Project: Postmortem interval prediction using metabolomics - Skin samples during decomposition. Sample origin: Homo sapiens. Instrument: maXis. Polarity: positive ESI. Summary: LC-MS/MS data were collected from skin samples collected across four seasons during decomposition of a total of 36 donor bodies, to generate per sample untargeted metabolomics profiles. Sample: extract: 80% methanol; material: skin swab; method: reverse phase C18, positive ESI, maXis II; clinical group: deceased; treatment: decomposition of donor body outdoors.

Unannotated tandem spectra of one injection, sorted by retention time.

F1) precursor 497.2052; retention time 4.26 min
133.0893;3  209.1496;4  259.0325;7  259.0939;100  260.0917;14  261.1083;72  262.1110;8  317.1360;5  337.0995;5  338.0974;3  377.1465;5  437.1801;7  477.2134;4  495.2220;7  495.3083;4  497.1989;39

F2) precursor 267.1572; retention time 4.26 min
97.0947;7  107.0870;10  111.0873;8  116.0685;10  157.0770;7  175.1075;9  183.0954;8  191.0254;9  193.0809;10  193.1083;7  225.1935;7  231.1315;7  245.0395;7  249.1549;15  250.1831;7  251.1257;7  251.1948;11  267.1558;100

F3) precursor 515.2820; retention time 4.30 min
123.0434;2  143.1139;2  173.0792;3  185.0609;2  213.1472;3  229.1439;2  259.0976;3  261.1098;4  305.1554;3  307.1714;2  325.1236;2  331.1771;2  471.1914;3  496.3437;4  499.2686;3  512.3579;3  513.1810;2  515.2821;100

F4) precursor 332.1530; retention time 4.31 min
95.0880;7  105.0371;9  106.0339;6  148.9906;12  149.0591;100  150.0643;18  177.0341;6  177.0993;18  179.1051;6  181.0563;6  195.0209;6  195.0943;6  217.1476;7  269.1008;7  273.1133;8  309.0085;6  315.1109;7  330.2600;6

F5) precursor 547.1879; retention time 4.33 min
133.0873;4  233.0733;16  234.0854;3  307.1915;3  337.1029;100  338.1074;23  339.0996;5  476.1832;3  545.2759;4

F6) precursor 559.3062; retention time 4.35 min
143.0994;13  163.8205;9  211.1319;12  213.1235;12  221.1454;9  225.1611;10  247.0664;8  261.1047;8  297.2026;8  315.2025;8  347.1876;8  349.1376;10  375.1851;11  489.2370;8  503.3130;9  556.2766;18  557.2959;23  559.3102;100

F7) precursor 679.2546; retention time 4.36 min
337.1041;52  338.1064;13  365.0459;3  365.1356;100  366.1403;21  367.1388;4  367.2201;3  677.3641;5

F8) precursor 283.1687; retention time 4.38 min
87.0418;15  97.0650;12  99.0796;11  105.0379;12  107.0502;100  108.0546;13  142.1607;15  156.9870;11  163.1468;12  167.1016;14  173.1315;15  195.0939;14  207.2184;18  247.2046;11  260.0771;11  265.2445;15  281.1693;12  283.1645;92

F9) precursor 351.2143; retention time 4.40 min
94.0433;2  97.0665;3  114.0516;3  121.0653;3  124.0866;3  135.0325;3  147.0857;3  193.0834;3  197.1147;3  198.1215;3  212.0925;3  235.1476;2  307.1593;2  309.0734;3  333.2101;3  349.1385;4  349.2037;29  351.2121;100

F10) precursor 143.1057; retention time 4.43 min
131.9761;14  143.1078;100

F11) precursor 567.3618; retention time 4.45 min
139.1152;14  157.0972;16  157.1212;45  158.1172;15  173.1172;28  211.1275;92  212.1136;17  212.1402;23  229.1445;27  293.2088;60  294.2095;33  295.2238;25  311.2193;100  312.2291;14  337.1034;20  565.2842;33  565.3314;34  565.3730;48

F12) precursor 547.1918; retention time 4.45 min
233.0756;19  234.0741;4  307.1564;5  337.1034;100  338.1041;18  545.2638;6  545.3047;4

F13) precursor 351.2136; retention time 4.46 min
107.0838;2  149.1358;2  153.0650;3  195.0951;3  221.1127;3  222.0301;2  225.1079;4  231.0944;2  243.0552;3  253.2069;3  277.0790;3  285.3188;3  291.1419;2  333.2389;3  349.1409;9  349.1684;8  349.2054;19  351.2104;100

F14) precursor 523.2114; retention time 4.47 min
117.0717;6  183.0963;4  184.1014;4  201.1311;7  261.1140;4  337.1052;6  343.1554;5  403.1721;8  463.1899;24  464.1954;4  465.2054;4  520.2941;7  520.3312;4  521.2423;9  521.2802;7  521.3076;7  521.3474;14  523.2104;100

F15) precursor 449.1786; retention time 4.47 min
112.0750;4  193.1265;5  201.0579;4  211.0970;5  227.0790;3  228.1914;4  249.1073;3  254.2081;3  259.0777;4  279.1307;3  311.1582;4  385.1343;3  391.2108;4  414.2494;3  431.2819;5  447.1867;4  447.2327;12  449.1728;100

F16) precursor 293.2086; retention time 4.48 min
98.9867;74  99.0383;62  109.1029;64  111.0891;65  123.0405;73  165.1252;66  177.0921;84  183.1015;91  201.0826;53  209.1028;54  224.1404;57  235.1331;62  237.1483;53  257.1656;55  275.1542;71  277.2203;100  285.0669;57  291.1725;53

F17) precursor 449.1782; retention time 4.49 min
105.0325;2  189.1164;3  233.0658;5  241.1166;3  245.1204;7  259.1603;3  265.1036;3  283.1085;2  293.1855;4  333.0938;9  411.2029;3  429.2450;10  433.2375;3  447.1633;3  447.2015;4  447.2484;7  447.3074;3  449.1743;100

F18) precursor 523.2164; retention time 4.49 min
153.1206;24  171.1348;25  172.0760;30  205.0962;26  242.2106;25  261.1163;39  265.1826;29  267.1866;25  283.1311;29  337.0975;35  344.1304;27  351.1933;27  361.2101;32  363.1631;33  365.1360;56  403.1808;74  463.1862;67  521.3236;100

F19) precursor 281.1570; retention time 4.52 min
107.0485;20  109.0274;16  121.0981;19  146.0838;21  162.0997;19  169.0610;20  171.0580;18  187.1217;25  193.1021;18  197.0692;26  199.0754;39  211.0752;100  225.0713;24  225.0951;21  237.2269;19  263.1362;31  265.2531;17  279.1447;33

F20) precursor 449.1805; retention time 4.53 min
149.0610;6  164.1129;5  179.1052;5  211.0896;5  229.0616;18  233.0774;6  233.1119;6  240.0931;5  247.1717;7  333.0957;8  407.0498;5  429.2207;5  429.2487;11  433.2673;7  447.1642;8  447.2322;17  447.2814;6  449.1779;100

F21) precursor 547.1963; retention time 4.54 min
227.1278;4  233.0793;12  234.0857;5  279.1424;4  337.0579;13  337.1032;100  338.1014;13  545.2840;7  545.3303;10

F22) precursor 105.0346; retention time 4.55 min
104.0101;15  104.9708;15  105.0132;17  105.0347;100  105.0567;7  105.1161;3

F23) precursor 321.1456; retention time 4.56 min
107.0541;8  131.0812;10  137.0638;8  154.0948;10  160.9907;10  166.0922;10  168.0927;7  234.1127;10  249.2102;9  261.1057;10  277.2114;15  281.1208;7  285.1479;7  292.2094;7  299.0295;11  305.2144;8  319.1385;44  321.1496;100

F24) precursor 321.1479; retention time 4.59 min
99.0788;20  111.0452;16  126.1135;15  159.0822;19  170.1420;15  175.1171;18  221.1003;24  223.0153;25  225.0010;13  241.1000;15  277.1915;18  282.1205;20  285.1858;17  303.2354;13  304.1919;15  319.1294;34  319.1845;15  321.1508;100

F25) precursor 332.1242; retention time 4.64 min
105.0321;14  107.0869;5  121.0268;13  135.0870;6  143.1087;6  149.0594;100  150.0602;14  151.0682;8  157.0414;5  165.0566;32  173.0975;6  177.0880;8  215.0261;6  216.0322;5  218.0890;6  229.0354;7  277.2035;10  313.2382;5

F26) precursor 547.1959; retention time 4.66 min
95.0545;5  163.0695;4  227.1726;3  233.0763;10  233.1340;3  247.0674;3  334.1907;5  335.1594;6  335.1862;7  337.1041;100  338.1012;14  339.1197;4  429.2334;3  491.2673;3  533.1600;3  544.2651;4  545.2685;4  545.3361;10

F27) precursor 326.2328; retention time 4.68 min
107.0892;14  123.1170;15  154.1252;17  185.1373;20  227.1323;13  261.1993;12  275.1695;12  289.1806;21  290.1994;14  291.2022;19  307.1685;27  308.2180;16  309.1509;27  309.1977;37  324.1371;14  324.1798;12  324.3301;15  326.2341;100

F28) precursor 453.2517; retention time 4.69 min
140.0338;32  145.1005;21  167.1046;19  175.1131;20  206.0936;24  225.1217;33  225.1886;20  233.0759;46  247.0667;25  258.0506;19  305.1151;22  336.2136;22  369.2043;22  384.1797;20  413.0498;21  451.2290;50  451.2774;29  453.2501;100

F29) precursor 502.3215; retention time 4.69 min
127.1122;26  133.0810;27  149.0470;21  149.1046;20  155.1122;24  158.0261;33  186.1600;25  217.1010;47  261.0808;47  261.1107;100  262.0883;34  262.1132;29  319.1718;21  323.1686;21  338.0919;25  361.2409;20  381.2084;21  499.1987;22

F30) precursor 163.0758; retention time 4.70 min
105.0329;20  106.0353;19  135.1195;13  163.0734;100
